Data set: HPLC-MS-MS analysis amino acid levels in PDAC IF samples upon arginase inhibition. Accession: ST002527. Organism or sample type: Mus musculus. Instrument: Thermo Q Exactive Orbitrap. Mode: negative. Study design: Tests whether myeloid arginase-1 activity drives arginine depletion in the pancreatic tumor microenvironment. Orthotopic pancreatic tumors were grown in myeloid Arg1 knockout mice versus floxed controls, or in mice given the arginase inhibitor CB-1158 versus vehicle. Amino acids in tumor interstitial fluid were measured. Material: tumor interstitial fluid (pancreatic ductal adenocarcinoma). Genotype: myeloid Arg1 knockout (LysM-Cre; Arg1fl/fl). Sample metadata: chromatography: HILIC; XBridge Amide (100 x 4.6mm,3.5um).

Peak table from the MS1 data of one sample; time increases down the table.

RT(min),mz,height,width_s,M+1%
4.14,209.1184,2.0e5,10,-
4.14,468.9323,1.7e5,9,-
4.14,337.1426,9.1e4,12,-
4.14,141.0110,7.4e4,7,-
4.14,60.0198,5.1e4,11,-
4.14,218.9968,4.8e4,10,-
4.14,165.1286,4.8e4,6,-
4.14,229.1808,4.3e4,28,-
4.14,329.1524,4.2e4,6,-
4.14,227.1289,3.6e4,15,-
4.14,138.9877,3.5e4,7,-
4.14,154.0511,3.2e4,12,-
4.14,365.2704,3.0e4,17,-
4.14,117.0557,2.6e4,9,-
4.16,163.1130,5.2e5,8,12
4.16,360.7149,5.0e5,12,-
4.16,362.7147,4.5e5,12,-
4.16,279.1239,3.7e5,8,14
4.16,311.2230,3.5e5,16,22
4.16,149.1336,2.3e5,10,-
4.16,450.3588,2.1e5,8,26
4.16,247.8097,1.8e5,7,-
4.16,275.1418,1.8e5,8,-
4.16,207.1027,1.0e5,12,-
4.16,126.8999,1.0e5,7,-
4.16,269.1393,9.7e4,13,-
4.16,126.9007,8.8e4,13,-
4.16,380.7144,8.0e4,6,-
4.16,210.9316,7.0e4,7,-
4.16,321.1685,6.3e4,7,-
4.16,449.1511,6.1e4,10,-
4.16,277.1388,6.1e4,7,-
4.16,181.0508,5.0e4,13,-
4.16,156.9841,4.4e4,25,-
4.16,417.3001,4.2e4,21,-
4.16,271.1188,3.9e4,10,-
4.16,309.1708,3.9e4,12,-
4.16,119.0306,2.7e4,80,-
4.16,119.0393,2.4e4,44,-
4.19,316.7393,4.6e5,7,-
4.19,224.8036,3.5e5,8,-
4.19,226.8014,2.4e5,8,-
4.19,92.9280,2.0e5,10,-
4.19,318.7375,1.9e5,7,-
4.19,208.9348,1.6e5,8,-
4.19,215.8377,1.4e5,10,-
4.19,225.0077,1.3e5,8,-
4.19,94.9251,1.2e5,10,-
4.19,108.9020,1.0e5,15,-
4.19,263.1654,1.0e5,11,-
4.19,227.1655,1.0e5,13,-
4.19,126.9101,7.6e4,13,-
4.19,377.2003,7.6e4,10,-
4.19,355.1402,7.0e4,10,-
4.19,185.0280,6.7e4,7,-
4.19,217.8360,6.4e4,7,-
4.19,283.1083,6.0e4,6,-
4.19,284.2232,5.0e4,8,-
4.19,241.0306,5.0e4,34,-
4.19,228.7988,4.8e4,7,-
4.19,195.0665,4.7e4,9,-
4.19,375.2183,4.2e4,14,-
4.19,105.9603,3.7e4,7,-
4.19,277.1298,3.5e4,8,-
4.19,97.0406,2.8e4,19,-
4.21,157.0871,4.9e5,9,8
4.21,300.9216,4.6e5,7,-
4.21,422.3279,4.4e5,6,22
4.21,429.3016,2.8e5,7,32
4.21,489.3223,1.2e5,7,-
4.21,315.1969,9.9e4,11,-
4.21,255.0880,8.1e4,7,-
4.21,278.9948,6.9e4,6,-
4.21,137.8920,4.8e4,6,-
4.21,433.3326,4.0e4,21,-
4.21,417.0255,3.5e4,8,-
4.23,248.0801,7.9e5,6,24
4.23,237.1498,6.8e5,7,14
4.23,313.2386,5.4e5,9,17
4.23,123.9022,5.2e5,23,-
4.23,136.8918,4.6e5,7,-
4.23,483.1767,3.3e5,7,16
4.23,91.0303,3.0e5,11,-
4.23,155.1079,2.7e5,10,-
4.23,236.0785,1.9e5,9,-
4.23,135.8949,1.8e5,7,-
4.23,147.1180,1.6e5,9,-
4.23,125.9002,1.6e5,23,-
4.23,467.2029,1.5e5,7,-
4.23,167.0203,1.2e5,7,-
4.23,114.9363,1.2e5,64,-
4.23,481.1877,1.2e5,9,-
4.23,349.2156,1.2e5,7,-
4.23,497.1674,1.0e5,7,-
4.23,127.8975,9.0e4,13,-
4.23,463.3438,8.0e4,7,-
4.23,132.9003,7.6e4,7,-
4.23,96.3019,5.7e4,6,-
4.23,116.9345,5.6e4,83,-
4.23,191.1079,5.5e4,16,-
4.23,443.3167,5.4e4,10,-
4.23,115.0595,2.6e4,76,-
4.26,167.1079,2.3e5,10,-
4.26,241.0723,1.4e5,6,-
4.26,297.1472,7.3e4,6,-
4.26,199.1342,6.3e4,17,-
4.26,429.2271,6.2e4,6,-
4.26,225.0168,5.6e4,17,-
4.26,287.2230,4.6e4,7,-
4.26,309.2077,4.5e4,20,-
4.26,249.1265,4.1e4,6,-
4.26,389.2701,4.0e4,10,-
4.26,235.1342,3.7e4,7,-
4.26,311.1270,3.3e4,6,-
4.26,225.1498,3.1e4,6,-
4.26,153.0558,2.6e4,42,-
4.28,185.1185,7.0e5,9,10
4.28,253.1448,3.5e5,9,16
4.28,211.1341,2.1e5,10,-
4.28,163.0766,1.8e5,9,-
4.28,252.1606,1.3e5,7,-
4.28,121.1024,1.1e5,7,-
4.28,171.0123,8.4e4,13,-
4.28,283.1915,6.5e4,9,-
4.28,478.2945,5.6e4,6,-
4.28,192.0828,4.8e4,6,-
4.28,177.0924,3.7e4,8,-
4.28,270.1711,3.7e4,6,-
4.28,233.1183,3.6e4,6,-
4.28,461.3281,3.6e4,7,-
4.28,268.7787,3.1e4,6,-
4.31,465.1665,3.2e5,15,17
4.31,297.1347,2.8e5,9,16
4.31,357.1561,2.7e5,7,19
4.31,143.1078,2.5e5,16,-
4.31,187.0402,2.4e5,16,-
4.31,436.2838,2.3e5,7,23
4.31,163.0403,1.8e5,16,-
4.31,389.1922,1.4e5,7,-
4.31,333.2076,1.3e5,9,-
4.31,452.2790,1.1e5,7,26
4.31,359.1906,1.1e5,6,-
4.31,183.1028,1.0e5,9,-
4.31,462.2995,9.4e4,7,-
4.31,353.2340,8.8e4,10,-
4.31,226.1450,8.5e4,7,-
4.31,464.3153,8.1e4,6,-
4.31,476.2787,7.3e4,7,-
4.31,209.0950,7.1e4,6,-
4.31,329.2339,6.8e4,7,-
4.31,173.1185,6.1e4,7,-
4.31,480.3103,6.1e4,7,-
4.31,285.2073,5.8e4,13,-
4.31,383.2442,5.7e4,7,-
4.31,369.2290,5.6e4,11,-
4.31,228.1607,5.5e4,7,-
4.31,250.1449,5.5e4,7,-
4.31,281.1761,5.5e4,9,-
4.31,221.0821,5.4e4,7,-
4.31,458.3495,4.2e4,7,-
4.31,498.2897,4.1e4,7,-
4.31,201.1500,4.0e4,7,-
4.31,255.1602,3.8e4,16,-
4.31,256.1556,3.8e4,7,-
4.31,227.1290,3.6e4,8,-
4.31,263.0693,3.5e4,6,-
4.31,229.1446,3.4e4,7,-
4.33,333.1115,4.6e5,10,16
4.33,96.9697,5.9e4,16,-
4.33,157.0506,5.5e4,58,-
4.33,199.0072,5.0e4,11,-
4.33,196.9945,3.8e4,17,-
4.33,241.1448,3.8e4,16,-
4.33,270.7784,3.4e4,6,-
4.33,389.2104,2.6e4,7,-
4.35,88.0407,8.0e5,111,-
4.35,172.9581,1.4e5,19,-
4.35,92.0477,3.8e4,69,-
4.38,175.0015,7.3e4,12,-
4.38,132.9544,3.6e4,37,-
4.38,122.0725,2.2e4,58,-
4.40,149.0010,2.2e5,20,-
4.40,208.9347,2.2e5,20,-
4.40,173.0044,1.8e5,14,-
4.40,84.9516,1.1e5,34,-
4.40,179.0117,8.1e4,19,-
4.40,226.9966,6.6e4,16,-
4.40,188.0435,3.0e4,12,-
4.40,141.3677,2.5e4,12,-
4.40,232.9794,2.5e4,10,-
4.40,255.2466,2.4e4,18,-
4.40,166.9840,2.4e4,16,-
4.40,197.1185,2.2e4,29,-
4.42,146.9085,1.6e5,22,-
4.42,159.0664,9.2e4,22,-
4.42,210.9317,8.8e4,20,-
4.42,237.9945,7.6e4,9,-
4.42,203.9973,7.4e4,19,-
4.42,250.9817,7.0e4,10,-
4.42,201.0256,5.0e4,22,-
